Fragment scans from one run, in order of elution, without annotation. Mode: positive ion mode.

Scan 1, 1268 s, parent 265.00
[223.9775, 430], [241.9882, 1000], [256.0039, 325]

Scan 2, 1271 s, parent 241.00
[169.8236, 40], [213.9933, 1000], [223.9773, 551], [232.0037, 580]

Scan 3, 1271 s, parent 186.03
[83.0865, 154], [88.0224, 1000], [105.0484, 42], [128.9539, 64], [163.0186, 911], [181.0293, 951]

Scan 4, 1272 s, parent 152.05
[58.0662, 130], [59.0740, 165], [89.8736, 8], [152.0478, 1000]

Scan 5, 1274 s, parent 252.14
[59.0503, 42], [69.0348, 57], [98.9850, 1000], [104.1077, 436], [174.9934, 75], [223.9776, 222], [241.9888, 546]

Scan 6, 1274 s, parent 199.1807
[69.0710, 109], [74.0975, 1000], [100.0765, 304], [111.1176, 141], [175.9862, 140], [199.1816, 699]

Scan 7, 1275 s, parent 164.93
[56.0504, 42], [62.9828, 150], [102.0558, 211], [119.0199, 279], [124.0248, 68], [125.9447, 43], [137.0300, 84], [142.0355, 918], [160.0466, 137], [164.9307, 1000]

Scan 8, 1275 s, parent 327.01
[98.9850, 1000], [174.9930, 494], [251.0016, 156]

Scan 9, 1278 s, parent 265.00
[223.9777, 397], [241.9883, 1000], [256.0040, 316]

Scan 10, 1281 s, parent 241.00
[213.9932, 1000], [223.9776, 515], [229.8842, 46], [232.0040, 682]

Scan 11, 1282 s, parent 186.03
[83.0865, 122], [88.0225, 1000], [130.9393, 56], [142.0689, 53], [163.0187, 964], [181.0294, 831]

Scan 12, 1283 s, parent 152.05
[58.0662, 135], [59.0740, 177], [89.0607, 10], [152.0477, 1000]

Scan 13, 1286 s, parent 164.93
[62.9828, 63], [102.0558, 137], [119.0198, 351], [124.0248, 55], [137.0304, 79], [142.0356, 1000], [160.0459, 143], [164.9310, 803]

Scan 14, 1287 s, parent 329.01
[98.9850, 1000], [174.9929, 310], [176.9896, 168], [251.0007, 44], [252.9980, 112]

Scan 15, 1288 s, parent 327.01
[98.9850, 1000], [174.9930, 485], [251.0009, 204]

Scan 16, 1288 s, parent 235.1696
[57.0711, 28], [57.9504, 18], [128.9543, 208], [144.9937, 46], [179.1080, 40], [235.1701, 1000]

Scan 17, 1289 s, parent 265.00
[223.9776, 424], [241.9883, 1000], [256.0039, 286]

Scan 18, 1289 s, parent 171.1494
[72.0454, 253], [83.0863, 53], [89.0718, 509], [171.1498, 1000]

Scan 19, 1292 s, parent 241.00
[94.1070, 44], [150.1164, 44], [213.9933, 1000], [223.9776, 543], [232.0044, 707]

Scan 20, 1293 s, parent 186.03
[83.0864, 123], [88.0224, 1000], [128.9538, 49], [163.0186, 906], [181.0292, 972]

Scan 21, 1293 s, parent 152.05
[58.0662, 151], [59.0740, 182], [88.1067, 152], [123.9639, 9], [134.1118, 88], [152.0478, 1000]

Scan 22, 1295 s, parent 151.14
[58.0662, 178], [59.0740, 284], [88.1068, 1000], [134.1118, 649], [151.1385, 91]

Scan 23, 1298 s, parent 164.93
[62.9830, 118], [102.0559, 210], [119.0198, 356], [124.0250, 55], [137.0302, 69], [142.0356, 1000], [160.0464, 206], [164.9311, 792]

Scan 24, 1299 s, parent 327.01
[98.9850, 1000], [174.9928, 501], [251.0003, 211]

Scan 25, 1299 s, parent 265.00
[223.9776, 387], [241.9883, 1000], [256.0039, 301]

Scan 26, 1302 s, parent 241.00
[213.9936, 1000], [223.9776, 593], [232.0037, 707]

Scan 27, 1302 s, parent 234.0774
[62.9828, 81], [88.0224, 69], [96.9702, 41], [100.9395, 40], [110.8831, 42], [112.0740, 245], [128.9546, 219], [144.9935, 924], [179.1071, 56], [195.1039, 73], [205.1232, 74], [234.0776, 1000]

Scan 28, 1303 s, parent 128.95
[62.9828, 131], [84.0817, 1000]

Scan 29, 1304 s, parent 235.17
[62.9828, 87], [112.0744, 23], [128.9543, 89], [144.9934, 89], [179.1077, 34], [195.1019, 118], [200.2260, 19], [235.1701, 1000]

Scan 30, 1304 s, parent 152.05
[59.0740, 44], [87.1005, 52], [88.1068, 1000], [89.1101, 92], [134.1120, 635], [135.1154, 70], [152.0478, 230]

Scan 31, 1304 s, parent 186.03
[83.0866, 110], [88.0225, 1000], [105.0489, 44], [130.9395, 64], [139.0186, 40], [142.0690, 44], [163.0187, 869], [181.0294, 884]

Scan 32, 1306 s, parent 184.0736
[60.0819, 50], [86.0974, 221], [125.0004, 107], [184.0741, 1000]

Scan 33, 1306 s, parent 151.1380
[87.1005, 54], [88.1068, 1000], [134.1118, 711], [151.1384, 118]

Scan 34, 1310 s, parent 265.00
[223.9777, 411], [241.9884, 1000], [256.0038, 330]

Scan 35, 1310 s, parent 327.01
[98.9851, 1000], [174.9929, 676], [251.0009, 191]

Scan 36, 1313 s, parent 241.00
[136.0753, 43], [213.9934, 1000], [223.9776, 621], [232.0046, 756]

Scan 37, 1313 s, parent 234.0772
[62.9828, 85], [88.0224, 45], [112.0742, 176], [144.9936, 879], [179.1076, 48], [200.1525, 37], [206.1278, 43], [234.0777, 1000]

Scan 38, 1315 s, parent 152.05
[87.1006, 50], [88.1068, 1000], [89.1101, 102], [134.1120, 641], [135.1155, 76], [152.0479, 108]

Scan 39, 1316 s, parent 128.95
[84.0817, 1000]

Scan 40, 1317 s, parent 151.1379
[87.1006, 53], [88.1068, 1000], [134.1120, 679], [151.1386, 121]

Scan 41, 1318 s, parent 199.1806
[69.0710, 91], [74.0975, 1000], [100.0765, 332], [111.1174, 114], [175.9859, 124], [199.1816, 810]

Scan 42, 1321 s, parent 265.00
[223.9777, 411], [241.9884, 1000], [256.0041, 295]

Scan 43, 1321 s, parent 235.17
[57.0711, 15], [62.9828, 110], [63.9798, 13], [74.0182, 13], [112.8892, 19], [117.0243, 16], [128.9544, 34], [144.9933, 112], [179.1077, 25], [195.1022, 128], [235.1701, 1000]

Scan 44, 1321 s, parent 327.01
[98.9850, 1000], [174.9928, 496], [251.0020, 150]

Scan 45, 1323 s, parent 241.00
[213.9932, 1000], [223.9770, 481], [232.0039, 642]

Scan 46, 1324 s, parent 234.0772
[62.9831, 138], [112.0740, 161], [128.9544, 155], [144.9937, 1000], [195.1027, 53], [234.0771, 915]

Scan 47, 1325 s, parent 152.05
[59.0741, 40], [87.1006, 51], [88.1068, 1000], [89.1102, 104], [134.1120, 641], [135.1154, 86], [152.0479, 202]

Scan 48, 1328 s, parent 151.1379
[87.1005, 58], [88.1068, 1000], [134.1118, 704], [151.1384, 115]

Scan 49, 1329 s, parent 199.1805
[69.0709, 132], [74.0974, 1000], [100.0765, 341], [111.1178, 149], [175.9858, 90], [199.1813, 843]

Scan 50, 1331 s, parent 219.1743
[60.9915, 11], [66.0390, 10], [81.9005, 11], [151.0564, 14], [159.0507, 25], [166.9678, 12], [172.9530, 16], [203.1437, 24], [219.1750, 1000]

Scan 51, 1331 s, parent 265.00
[223.9775, 438], [241.9882, 1000], [256.0038, 300]

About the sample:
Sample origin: Geodermatophilaceae_bacterium
Instrument: Q Exactive
Preparation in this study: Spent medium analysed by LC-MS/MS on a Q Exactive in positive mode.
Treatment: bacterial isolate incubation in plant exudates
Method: Q Exactive, positive mode, LC-MS/MS
Strain: URHA0031
Material: spent medium
Dataset: Avena isolates exudates uptake
Tags: Avena, isolates, exudates, uptake
